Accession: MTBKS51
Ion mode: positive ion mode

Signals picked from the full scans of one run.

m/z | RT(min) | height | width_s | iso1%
531.455 | 16.21 | 2.1e2 | 6 | -
600.540 | 16.22 | 2.8e2 | 22 | -
630.593 | 16.22 | 2.7e2 | 76 | -
482.466 | 16.23 | 2.9e2 | 11 | -
454.408 | 16.23 | 2.7e2 | 7 | -
648.633 | 16.24 | 2.7e2 | 3 | -
468.444 | 16.24 | 2.5e2 | 5 | -
525.514 | 16.25 | 2.6e2 | 23 | -
624.637 | 16.25 | 2.4e2 | 12 | 43
610.622 | 16.25 | 2.3e2 | 7 | -
628.198 | 16.26 | 5.4e2 | 3 | -
570.476 | 16.26 | 2.6e2 | 4 | -
630.197 | 16.26 | 2.3e2 | 3 | -
452.423 | 16.28 | 2.0e2 | 5 | -
440.367 | 16.29 | 2.4e2 | 3 | -
607.252 | 16.30 | 8.4e3 | 3 | -
609.304 | 16.31 | 1.8e3 | 5 | 18
606.284 | 16.31 | 1.8e3 | 6 | -
655.278 | 16.31 | 8.4e2 | 4 | 46
1212.559 | 16.31 | 5.5e2 | 5 | -
629.279 | 16.31 | 3.3e2 | 3 | -
622.282 | 16.31 | 2.8e2 | 5 | -
1235.556 | 16.31 | 2.5e2 | 3 | 92
1213.572 | 16.32 | 5.9e3 | 3 | 67
608.005 | 16.32 | 1.7e3 | 3 | -
607.881 | 16.32 | 8.8e2 | 3 | -
639.283 | 16.32 | 8.1e2 | 5 | 47
623.290 | 16.32 | 3.6e2 | 4 | 44
673.288 | 16.32 | 2.7e2 | 4 | 36
671.275 | 16.32 | 2.6e2 | 4 | 50
600.547 | 16.35 | 2.4e2 | 4 | -
926.578 | 16.37 | 1.3e3 | 4 | 53
931.535 | 16.37 | 3.5e2 | 4 | 58
585.467 | 16.37 | 2.7e2 | 2 | -
484.386 | 16.37 | 2.7e2 | 5 | -
876.655 | 16.37 | 2.0e2 | 6 | 52
526.432 | 16.38 | 2.0e2 | 47 | -
648.638 | 16.39 | 2.5e2 | 16 | -
832.635 | 16.40 | 3.0e2 | 7 | 49
493.449 | 16.41 | 2.0e2 | 7 | -
595.598 | 16.41 | 2.1e2 | 10 | -
788.607 | 16.43 | 3.7e2 | 7 | 48
533.475 | 16.43 | 2.1e2 | 6 | -
440.366 | 16.44 | 2.8e2 | 41 | -
454.406 | 16.44 | 2.7e2 | 4 | -
452.416 | 16.44 | 2.1e2 | 34 | -
615.534 | 16.44 | 2.1e2 | 4 | -
596.607 | 16.45 | 2.5e2 | 31 | -
561.510 | 16.45 | 2.4e2 | 12 | -
572.511 | 16.45 | 2.2e2 | 7 | -
479.431 | 16.45 | 2.1e2 | 19 | -
526.430 | 16.46 | 2.0e2 | 17 | -
744.581 | 16.46 | 4.3e2 | 7 | 45
556.465 | 16.46 | 2.1e2 | 9 | -
489.400 | 16.46 | 2.1e2 | 4 | -
533.482 | 16.47 | 2.1e2 | 3 | -
660.638 | 16.48 | 2.3e2 | 10 | -
624.632 | 16.48 | 2.2e2 | 6 | -
570.482 | 16.49 | 2.9e2 | 21 | -
650.651 | 16.50 | 2.3e2 | 54 | -
700.561 | 16.51 | 5.2e2 | 7 | 43
447.332 | 16.51 | 3.6e2 | 3 | -
586.532 | 16.51 | 2.3e2 | 5 | -
523.499 | 16.52 | 2.4e2 | 26 | -
493.450 | 16.52 | 2.1e2 | 10 | -
595.598 | 16.52 | 2.0e2 | 10 | -
572.490 | 16.53 | 3.4e2 | 8 | -
670.585 | 16.53 | 2.4e2 | 7 | 64
628.568 | 16.53 | 2.3e2 | 16 | -
535.501 | 16.53 | 2.3e2 | 4 | -
589.535 | 16.53 | 2.0e2 | 4 | -
656.539 | 16.54 | 5.5e2 | 5 | 48
528.429 | 16.54 | 2.9e2 | 68 | -
614.531 | 16.55 | 3.5e2 | 20 | -
575.524 | 16.55 | 2.0e2 | 7 | -
533.484 | 16.55 | 2.0e2 | 3 | -
531.447 | 16.56 | 2.0e2 | 9 | -
610.186 | 16.57 | 1.3e3 | 9 | 58
613.186 | 16.57 | 2.4e2 | 9 | 111
667.197 | 16.57 | 9.1e2 | 4 | -
668.204 | 16.58 | 1.0e3 | 4 | -
669.201 | 16.58 | 7.7e2 | 4 | 69
700.196 | 16.58 | 2.9e2 | 4 | 47
626.561 | 16.58 | 2.0e2 | 13 | -
568.481 | 16.60 | 4.1e2 | 6 | 52
530.455 | 16.60 | 2.0e2 | 3 | -
524.487 | 16.61 | 6.1e2 | 3 | -
529.427 | 16.61 | 2.7e2 | 9 | -
101.073 | 16.62 | 4.4e2 | 123 | -
593.577 | 16.63 | 2.6e2 | 17 | -
481.448 | 16.63 | 2.1e2 | 44 | -
485.389 | 16.63 | 2.6e2 | 15 | 43
577.540 | 16.63 | 2.2e2 | 4 | -
542.451 | 16.64 | 2.0e2 | 3 | -
595.591 | 16.65 | 2.3e2 | 20 | -
391.280 | 16.66 | 2.2e3 | 3 | -
413.270 | 16.66 | 6.0e2 | 3 | 29
803.545 | 16.66 | 2.9e2 | 4 | 60
392.292 | 16.67 | 8.3e2 | 4 | -
149.026 | 16.67 | 6.2e2 | 4 | 13
279.164 | 16.67 | 3.5e2 | 4 | 16
167.039 | 16.67 | 2.2e2 | 4 | -
642.585 | 16.67 | 2.1e2 | 34 | -
547.493 | 16.68 | 2.1e2 | 14 | -
371.319 | 16.68 | 3.9e2 | 4 | -
393.306 | 16.68 | 3.3e2 | 5 | -
466.436 | 16.68 | 2.0e2 | 5 | -
530.463 | 16.69 | 2.1e2 | 11 | -
628.571 | 16.70 | 2.4e2 | 11 | -
660.634 | 16.72 | 2.2e2 | 14 | -
591.562 | 16.74 | 2.2e2 | 13 | -
542.456 | 16.74 | 2.2e2 | 7 | -
535.502 | 16.74 | 2.1e2 | 4 | -
525.515 | 16.74 | 2.0e2 | 14 | -
596.605 | 16.76 | 2.7e2 | 14 | -
523.500 | 16.76 | 2.2e2 | 5 | -
540.546 | 16.77 | 2.7e2 | 12 | -
561.510 | 16.77 | 2.1e2 | 10 | -
493.444 | 16.77 | 2.0e2 | 28 | -
603.549 | 16.77 | 2.0e2 | 5 | -
482.444 | 16.78 | 3.3e2 | 4 | -
546.494 | 16.78 | 2.8e2 | 3 | -
648.635 | 16.79 | 2.8e2 | 16 | -
605.566 | 16.79 | 2.4e2 | 4 | -
556.475 | 16.79 | 2.2e2 | 5 | -
529.430 | 16.79 | 2.2e2 | 3 | -
640.573 | 16.79 | 2.0e2 | 7 | -
591.554 | 16.80 | 2.5e2 | 4 | -
551.536 | 16.80 | 2.3e2 | 6 | -
615.526 | 16.80 | 2.0e2 | 8 | -
658.520 | 16.81 | 2.4e2 | 10 | -
561.507 | 16.81 | 2.3e2 | 9 | -
659.567 | 16.81 | 2.3e2 | 5 | -
551.524 | 16.82 | 2.7e2 | 16 | -
596.612 | 16.82 | 2.7e2 | 5 | -
454.403 | 16.82 | 2.5e2 | 16 | -
624.631 | 16.82 | 2.5e2 | 5 | -
628.563 | 16.82 | 2.2e2 | 2 | -
482.464 | 16.83 | 2.7e2 | 7 | -
614.529 | 16.84 | 3.6e2 | 15 | -
610.622 | 16.84 | 2.5e2 | 29 | -
523.501 | 16.84 | 2.4e2 | 5 | -
633.598 | 16.84 | 2.1e2 | 13 | -
540.541 | 16.85 | 2.5e2 | 5 | -
536.167 | 16.85 | 9.3e2 | 6 | 53
584.513 | 16.85 | 2.1e2 | 22 | -
612.541 | 16.86 | 2.2e2 | 9 | -
670.602 | 16.86 | 2.0e2 | 9 | -
621.606 | 16.87 | 2.1e2 | 2 | -
594.593 | 16.88 | 4.5e2 | 98 | -
531.460 | 16.88 | 2.0e2 | 13 | -
577.549 | 16.89 | 2.2e2 | 9 | -
556.477 | 16.90 | 2.2e2 | 5 | -
591.556 | 16.90 | 2.2e2 | 8 | -
698.618 | 16.90 | 2.2e2 | 29 | -
526.438 | 16.91 | 2.1e2 | 7 | -
465.411 | 16.91 | 2.0e2 | 7 | -
563.488 | 16.92 | 6.0e2 | 7 | -
482.442 | 16.92 | 3.8e2 | 6 | -
572.489 | 16.93 | 3.3e2 | 6 | -
743.435 | 16.93 | 2.5e2 | 6 | -
585.453 | 16.95 | 2.1e3 | 4 | -
1511.018 | 16.95 | 8.8e2 | 4 | 95
834.570 | 16.95 | 8.2e2 | 4 | 56
608.606 | 16.95 | 4.1e2 | 38 | -
808.549 | 16.95 | 4.0e2 | 4 | 51
1515.976 | 16.95 | 3.5e2 | 4 | 102
747.508 | 16.95 | 3.1e2 | 3 | 57
831.570 | 16.95 | 3.0e2 | 4 | -
792.560 | 16.95 | 2.9e2 | 4 | 60
800.479 | 16.95 | 2.4e2 | 4 | 48
567.455 | 16.95 | 2.3e2 | 6 | 53
764.523 | 16.96 | 8.5e3 | 5 | 42
778.543 | 16.96 | 1.4e3 | 4 | 51
769.486 | 16.96 | 1.3e3 | 6 | 46
738.477 | 16.96 | 9.3e2 | 5 | 46
698.447 | 16.96 | 5.6e2 | 4 | 43
790.541 | 16.96 | 4.7e2 | 4 | 54
587.481 | 16.96 | 3.7e2 | 2 | -
848.580 | 16.96 | 3.3e2 | 4 | 49
720.416 | 16.96 | 3.3e2 | 5 | 47
785.458 | 16.96 | 3.2e2 | 5 | 60
815.531 | 16.96 | 3.0e2 | 4 | -
658.417 | 16.96 | 2.9e2 | 5 | -
817.553 | 16.96 | 2.2e2 | 4 | -
658.426 | 16.96 | 3.1e2 | 3 | -
760.448 | 16.96 | 2.6e2 | 5 | 51
703.414 | 16.97 | 2.1e2 | 5 | -
702.214 | 16.99 | 2.6e2 | 3 | 66
658.622 | 17.00 | 2.1e2 | 8 | -
675.672 | 17.01 | 7.0e2 | 4 | -
676.673 | 17.01 | 5.4e2 | 5 | 37
339.346 | 17.01 | 1.4e3 | 4 | -
338.792 | 17.01 | 3.3e2 | 3 | -
596.607 | 17.01 | 3.1e2 | 10 | -
340.361 | 17.01 | 2.3e2 | 2 | -
640.574 | 17.01 | 2.2e2 | 3 | -
493.441 | 17.01 | 2.2e2 | 5 | -
228.200 | 17.01 | 2.0e2 | 4 | -
954.608 | 17.02 | 1.1e3 | 7 | 57
